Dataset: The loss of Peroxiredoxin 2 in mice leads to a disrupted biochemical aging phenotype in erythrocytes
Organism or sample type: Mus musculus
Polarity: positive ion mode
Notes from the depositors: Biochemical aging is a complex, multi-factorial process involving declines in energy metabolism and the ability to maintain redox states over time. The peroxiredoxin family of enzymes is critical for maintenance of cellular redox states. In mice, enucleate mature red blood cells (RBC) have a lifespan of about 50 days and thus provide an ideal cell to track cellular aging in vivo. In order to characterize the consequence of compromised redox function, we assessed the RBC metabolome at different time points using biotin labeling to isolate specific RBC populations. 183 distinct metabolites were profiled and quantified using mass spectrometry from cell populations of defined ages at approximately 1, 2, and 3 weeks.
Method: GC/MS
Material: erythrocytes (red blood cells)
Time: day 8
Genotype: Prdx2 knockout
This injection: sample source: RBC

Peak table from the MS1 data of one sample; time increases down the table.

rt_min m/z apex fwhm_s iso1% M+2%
3.04 267.1 6.2e4 1 - -
3.05 226.0 1.5e5 1 - -
3.05 203.2 1.5e5 1 - -
3.05 209.1 1.4e5 2 - -
3.05 215.2 1.4e5 1 - -
3.05 214.6 8.0e4 2 - -
3.05 200.7 7.0e4 1 - -
3.05 210.9 6.0e4 1 - -
3.05 282.1 1.0e5 3 - -
3.05 158.4 9.7e4 2 - -
3.05 265.2 6.1e4 1 - -
3.07 183.7 8.0e4 1 - -
3.07 133.2 2.3e5 1 - -
3.08 265.2 5.7e4 1 - -
3.08 174.9 5.7e4 1 - -
3.09 281.8 8.0e4 2 - -
3.10 206.4 1.7e5 1 - -
3.10 68.3 1.2e5 4 - -
3.10 127.8 1.1e5 2 - -
3.10 166.0 2.5e5 1 - -
3.10 128.6 1.2e5 2 - -
3.10 175.8 1.1e5 3 - -
3.10 166.6 5.9e4 1 - -
3.11 143.1 2.7e5 1 - -
3.11 142.0 8.7e4 2 - -
3.11 159.1 2.5e5 1 - -
3.11 89.1 7.5e4 1 - -
3.11 64.8 7.0e4 2 - -
3.12 99.3 2.1e5 2 - -
3.12 170.3 8.7e4 1 - -
3.12 241.1 9.3e4 1 - -
3.12 98.4 6.7e4 2 - -
3.13 133.8 7.3e4 2 - -
3.13 205.8 6.6e4 7 - -
3.14 186.4 2.0e5 3 - -
3.14 243.4 1.6e5 2 - -
3.14 134.3 6.3e4 1 - -
3.14 80.6 6.0e4 2 - -
3.15 184.4 6.2e4 1 - -
3.17 66.9 2.2e5 1 - -
3.17 113.4 9.1e4 2 - -
3.17 157.3 7.7e4 1 - -
3.17 159.1 7.1e4 2 - -
3.17 179.0 6.7e4 1 - -
3.17 281.2 2.7e5 10 - -
3.17 183.1 2.7e5 1 - -
3.17 79.0 2.3e5 1 - -
3.17 65.1 2.3e5 1 - -
3.17 103.1 2.3e5 1 - -
3.17 132.1 1.9e5 1 - -
3.17 95.1 1.8e5 2 - -
3.17 139.0 1.8e5 1 - -
3.17 92.1 1.4e5 1 - -
3.17 105.1 1.4e5 1 - -
3.17 144.2 1.3e5 1 - -
3.17 98.1 1.3e5 4 - -
3.17 81.0 1.0e5 2 - -
3.17 136.0 9.3e4 2 - -
3.17 122.9 7.6e4 1 - -
3.17 114.1 7.3e4 2 - -
3.17 138.2 7.1e4 1 - -
3.18 61.1 1.3e5 1 - -
3.18 283.1 1.0e5 2 - -
3.18 185.1 1.0e5 4 - -
3.18 180.3 8.7e4 2 - -
3.18 184.1 6.8e4 2 - -
3.19 257.0 1.0e5 2 - -
3.20 130.8 1.3e5 3 - -
3.20 79.1 7.2e4 3 - -
3.20 83.8 8.7e4 4 - -
3.20 265.1 6.5e4 4 - -
3.21 257.3 8.9e4 1 - -
3.21 78.6 8.7e4 3 - -
3.21 93.4 7.9e4 3 - -
3.21 186.9 1.4e5 1 - -
3.21 118.0 8.0e4 2 - -
3.23 145.9 8.4e4 2 - -
3.24 96.0 1.0e5 2 - -
3.24 96.5 9.0e4 1 - -
3.24 119.2 8.3e4 5 - -
3.25 132.6 1.2e5 1 - -
3.25 95.4 7.1e4 4 - -
3.26 257.1 7.1e4 1 - -
3.26 176.2 6.4e4 2 - -
3.27 206.6 2.3e5 1 - -
3.27 175.1 1.8e5 1 - -
3.27 134.0 8.2e4 1 - -
3.27 126.1 6.6e4 1 - -
3.27 67.2 6.1e4 2 - -
3.28 120.0 2.0e5 8 17 15
3.28 157.9 1.0e5 2 - -
3.28 186.9 9.8e4 4 - -
3.28 83.1 7.6e4 2 - -
3.28 102.1 5.9e4 3 - -
3.28 117.1 2.6e5 1 - -
3.28 158.1 1.3e5 2 - -
3.28 127.8 6.9e4 1 - -
3.29 143.0 1.4e5 2 - -
3.29 128.2 6.2e4 1 - -
3.29 267.1 5.7e4 2 - -
3.29 68.2 1.3e5 1 - -
3.29 114.3 7.7e4 1 - -
3.29 54.1 7.3e4 2 - -
3.29 130.4 5.8e4 3 - -
3.30 88.2 1.1e5 2 - -
3.30 143.5 1.2e5 2 - -
3.30 92.2 6.0e4 2 - -
3.30 205.9 8.9e4 4 - -
3.30 196.2 8.8e4 1 13 15
3.30 134.7 5.8e4 2 - -
3.31 204.1 2.4e5 1 - -
3.31 205.0 1.0e5 2 - -
3.31 70.9 1.2e5 2 - -
3.31 133.4 7.8e4 2 - -
3.33 103.0 6.7e4 1 - -
3.34 142.6 8.2e4 3 - -
3.35 99.0 1.7e5 1 - -
3.35 104.1 1.0e5 1 - -
3.36 257.2 5.8e4 3 - -
3.37 133.1 2.0e5 1 - -
3.37 52.1 1.9e5 1 - -
3.37 205.4 1.7e5 2 - -
3.37 202.0 1.6e5 1 - -
3.37 67.0 1.4e5 1 - -
3.37 280.7 1.4e5 1 - -
3.37 113.0 1.3e5 2 - -
3.37 64.8 8.4e4 2 - -
3.37 50.6 8.0e4 2 - -
3.37 105.1 7.3e4 1 - -
3.37 151.1 5.8e4 1 - -
3.37 205.1 1.1e5 1 - -
3.37 129.1 6.0e4 2 - -
3.38 83.8 1.3e5 2 - -
3.39 99.1 1.7e5 3 - -
3.39 209.1 9.9e4 3 - -
3.39 82.2 6.6e4 2 - -
3.40 99.3 2.7e5 2 - -
3.40 67.3 2.2e5 1 - -
3.40 134.1 1.2e5 1 - -
3.40 119.3 8.2e4 2 - -
3.40 237.3 6.6e4 1 - -
3.40 114.1 2.2e5 1 - -
3.40 98.1 1.6e5 1 - -
3.40 132.2 1.6e5 2 - -
3.40 84.2 1.6e5 4 - -
3.40 141.0 1.5e5 1 - -
3.40 128.1 1.1e5 1 - -
3.40 96.0 9.7e4 3 - -
3.40 63.1 9.2e4 1 - -
3.40 140.3 8.9e4 2 - -
3.40 88.1 8.3e4 2 - -
3.40 155.2 6.9e4 2 - -
3.40 126.0 5.8e4 3 - -
3.41 87.2 2.4e5 2 - -
3.41 64.2 1.8e5 1 - -
3.41 53.1 1.4e5 2 - -
3.41 113.3 1.1e5 2 - -
3.41 62.1 7.8e4 2 - -
3.41 51.2 7.1e4 5 - -
3.41 83.1 5.9e4 3 - -
3.41 187.2 1.1e5 2 - -
3.41 241.3 5.9e4 2 - -
3.42 282.2 1.1e5 1 - -
3.42 283.1 9.0e4 2 - -
3.43 267.1 1.0e5 1 - -
3.43 221.5 6.5e4 3 - -
3.43 208.0 1.2e5 2 - -
3.43 242.1 6.4e4 4 - -
3.43 92.8 5.8e4 2 - -
3.43 66.1 9.7e4 2 - -
3.44 128.1 1.8e5 1 - -
3.44 128.9 2.0e5 2 - -
3.45 114.1 7.7e4 2 - -
3.46 187.7 2.6e5 2 - -
3.47 194.2 6.9e4 2 - -
3.48 79.2 2.0e5 2 - -
3.49 98.1 2.6e5 2 - -
3.49 205.6 7.1e4 2 - -
3.49 132.1 2.4e5 1 - -
3.49 84.2 2.1e5 1 - -
3.49 118.1 1.9e5 1 - -
3.49 103.1 1.7e5 1 - -
3.49 96.1 1.6e5 1 - -
3.49 65.5 1.3e5 2 - -
3.49 128.5 1.2e5 1 - -
3.49 97.1 1.1e5 2 - -
3.49 119.0 1.1e5 1 - -
3.49 80.6 8.6e4 1 - -
3.49 159.2 8.3e4 1 - -
3.49 169.3 7.9e4 1 - -
3.49 178.3 6.6e4 1 - -
3.49 205.0 5.8e4 3 - -
3.50 146.4 1.6e5 2 - -
3.50 170.8 1.3e5 1 - -
3.50 80.1 1.0e5 2 - -
3.50 95.1 6.3e4 3 - -
3.50 167.4 6.2e4 1 - -
3.50 237.0 1.2e5 1 - -
3.50 111.0 1.2e5 1 - -
3.51 52.1 1.2e5 1 - -
3.51 51.2 6.8e4 2 - -
3.51 67.5 8.4e4 2 - -
3.51 130.8 6.9e4 1 - -
3.52 282.1 1.3e5 2 - -
3.53 81.2 6.0e4 2 - -
3.53 162.2 1.3e5 2 - -
3.53 178.2 1.1e5 1 - -
3.53 163.8 7.0e4 2 - -
3.53 166.0 6.0e4 2 - -
3.53 151.2 1.5e5 1 - -
3.53 249.1 5.9e4 1 - -
3.54 169.2 1.7e5 2 - -
3.54 186.3 1.3e5 1 - -
3.54 65.0 1.0e5 2 - -
3.54 185.6 8.6e4 1 - -
3.54 95.1 7.6e4 1 - -
3.54 82.6 5.9e4 3 - -
3.55 155.2 2.2e5 2 - -
3.55 63.3 1.3e5 1 - -
3.55 131.1 1.1e5 3 - -
3.55 127.2 1.1e5 2 - -
3.55 139.1 8.5e4 2 - -
3.55 221.3 8.0e4 2 - -
3.55 113.3 2.4e5 2 - -
3.55 79.0 9.0e4 2 - -
3.55 97.1 2.2e5 2 - -
3.55 53.1 2.1e5 2 - -
3.55 67.2 1.9e5 1 - -
3.55 96.2 1.7e5 1 - -
3.55 112.1 1.6e5 2 - -
3.55 117.1 1.2e5 1 - -
3.55 82.0 1.2e5 2 - -
3.55 66.0 8.1e4 3 - -
3.55 138.4 6.8e4 1 - -
3.57 149.3 8.4e4 1 - -
3.58 91.1 8.0e4 2 - -
3.58 194.1 6.5e4 3 - -
3.58 282.9 6.3e4 3 - -
3.60 190.6 8.0e4 2 - -
3.60 149.1 1.0e5 4 - -
3.60 65.8 6.6e4 2 - -
3.62 96.1 1.2e5 2 - -
3.62 267.0 6.2e4 2 - -
3.62 187.4 1.0e5 2 - -
3.62 120.1 2.5e5 4 - -
3.63 105.0 2.0e5 2 - -
3.63 119.7 1.6e5 2 - -
3.63 104.5 8.4e4 3 - -
3.63 79.1 6.7e4 2 - -
3.63 78.1 1.0e5 3 - -
3.63 67.0 6.1e4 4 - -
3.64 129.6 1.1e5 2 - -
3.64 190.1 1.0e5 8 - -
3.65 96.1 7.7e4 3 - -
3.65 56.1 2.4e5 2 - -
3.65 144.4 1.1e5 2 - -
3.65 70.1 2.1e5 2 - -
3.65 85.2 1.0e5 2 - -
3.65 54.1 7.1e4 2 - -
3.65 68.3 5.8e4 2 - -
3.66 57.1 2.4e5 2 - -
3.66 115.1 8.8e4 1 - -
3.66 66.0 9.2e4 5 - -
3.66 173.4 6.2e4 2 - -
3.67 71.2 2.4e5 3 - -
3.67 128.6 2.0e5 2 - -
3.67 173.1 1.9e5 1 - -
3.67 157.3 1.6e5 1 - -
3.67 98.2 1.0e5 1 - -
3.67 206.3 1.0e5 2 - -
3.67 172.4 8.6e4 2 - -
3.67 113.9 7.5e4 2 - -
3.67 156.1 6.8e4 2 - -
3.67 83.8 5.8e4 5 - -
3.67 100.0 2.4e5 2 - -
3.67 191.5 1.7e5 2 - -
3.67 102.1 1.4e5 2 - -
3.67 128.1 1.1e5 2 - -
3.67 114.5 9.0e4 1 - -
3.67 142.3 8.3e4 1 - -
3.67 156.7 6.3e4 1 - -
3.67 115.5 1.6e5 1 - -
3.67 143.8 6.9e4 4 - -
3.69 279.9 2.1e5 2 - -
3.69 249.4 6.3e4 2 - -
3.69 193.1 2.3e5 1 - -
3.69 120.1 2.0e5 3 - -
3.69 249.0 1.9e5 1 - -
3.69 105.1 1.4e5 2 - -
3.69 266.1 1.1e5 1 - -
3.69 194.1 8.5e4 1 - -
3.69 278.5 6.7e4 1 - -
3.70 280.5 2.6e5 1 - -
3.70 279.5 1.1e5 1 - -
3.70 252.2 9.9e4 1 - -
3.70 267.1 7.4e4 1 - -
3.70 251.0 6.2e4 1 - -
3.70 169.6 6.2e4 3 - -
3.70 95.9 1.2e5 2 - -
3.71 76.1 2.7e5 4 - -
3.71 143.2 5.7e4 2 - -
3.71 116.1 2.7e5 1 - -
3.71 217.8 2.5e5 1 - -
3.71 95.1 2.3e5 1 - -
3.71 217.0 2.3e5 1 - -
3.71 149.1 2.3e5 1 17 22
3.71 145.1 2.3e5 2 - -
3.71 119.0 2.2e5 1 - -
3.71 177.1 2.2e5 1 - -
3.71 101.0 1.9e5 2 - -
3.71 173.2 1.7e5 1 - -
3.71 225.2 1.5e5 1 - -
3.71 57.1 1.3e5 1 - -
3.71 60.1 1.3e5 1 - -
3.71 159.0 1.3e5 1 - -
3.71 113.9 1.3e5 1 - -
3.71 118.1 1.2e5 1 - -
3.71 83.1 1.1e5 2 - -
3.71 161.1 1.1e5 1 - -
3.71 259.8 1.0e5 2 - -
3.71 121.0 9.4e4 1 10 -
3.71 129.3 8.6e4 2 - -
3.71 61.1 8.2e4 1 - -
3.71 79.9 8.1e4 1 - -
3.71 172.2 7.8e4 1 - -
3.71 202.7 7.7e4 2 - -
3.71 88.0 7.5e4 1 - -
3.71 163.0 7.3e4 1 - -
3.71 104.1 6.5e4 3 - -
3.71 113.1 6.1e4 1 - -
3.71 178.0 5.8e4 1 - -
3.72 204.0 1.8e5 2 - -
3.72 85.1 1.3e5 1 - -
3.72 115.9 1.1e5 2 - -
3.72 187.2 8.6e4 2 - -
3.72 247.2 8.3e4 1 - -
3.72 186.0 6.2e4 1 - -
3.74 145.8 7.4e4 2 - -
3.77 280.7 7.4e4 2 - -
3.77 51.1 8.1e4 1 - -
3.77 105.1 1.2e5 2 - -
3.80 86.5 7.5e4 1 - -
3.81 209.1 1.2e5 2 - -
3.81 95.6 6.9e4 2 - -
3.82 221.1 9.3e4 3 - -
3.83 205.1 7.2e4 1 - -
3.83 132.6 6.6e4 2 - -
3.83 283.2 5.8e4 2 - -
3.84 249.2 5.7e4 1 - -
3.84 131.0 7.9e4 2 - -
3.84 116.8 9.5e4 2 - -
3.85 190.2 8.1e4 4 - -
3.85 142.1 1.3e5 1 - -
3.85 156.1 6.6e4 1 - -
3.86 103.3 6.1e4 4 - -
3.87 125.9 2.4e5 1 - -
3.87 183.2 2.4e5 1 19 -
3.87 85.2 2.0e5 1 - -
3.87 78.0 2.0e5 2 - -
3.87 68.3 1.4e5 1 - -
3.87 169.1 1.3e5 1 - -
3.87 198.1 1.3e5 1 - -
3.87 55.1 1.1e5 2 - -
3.88 126.2 2.0e5 1 - -
3.88 71.2 1.7e5 2 - -
3.88 70.0 1.6e5 2 - -
3.88 249.1 7.6e4 2 - -
3.88 113.2 6.5e4 1 - -
3.88 66.1 1.0e5 2 - -
3.88 187.2 6.2e4 4 - -
3.89 55.3 8.5e4 2 - -
3.89 117.2 5.8e4 3 - -
3.90 119.2 7.7e4 2 - -
3.90 283.2 6.4e4 2 - -
3.90 104.3 1.0e5 1 - -
3.90 106.1 8.2e4 1 - -
3.90 267.0 6.5e4 2 - -
3.91 146.4 1.2e5 4 - -
3.91 170.1 8.2e4 6 - -
3.92 133.0 1.1e5 2 - -
3.92 96.0 1.2e5 2 - -
3.93 206.3 1.1e5 2 - -
3.94 71.2 9.1e4 1 - -
3.95 128.7 1.1e5 2 - -
3.95 129.0 2.5e5 2 14 -
3.95 96.5 7.5e4 2 - -
3.95 143.0 6.8e4 2 - -
3.95 115.1 6.6e4 2 - -
3.95 187.3 6.1e4 1 - -
3.95 172.1 6.0e4 2 - -
3.96 129.2 2.2e5 2 16 -
3.96 63.1 5.9e4 2 - -
3.96 81.2 5.9e4 2 - -
3.98 282.1 8.4e4 3 - -
3.99 187.5 9.5e4 1 - -
3.99 133.2 8.8e4 2 - -
3.99 66.1 8.2e4 2 - -
3.99 169.7 6.8e4 2 - -
3.99 114.8 7.5e4 3 - -
4.00 205.9 5.8e4 2 - -
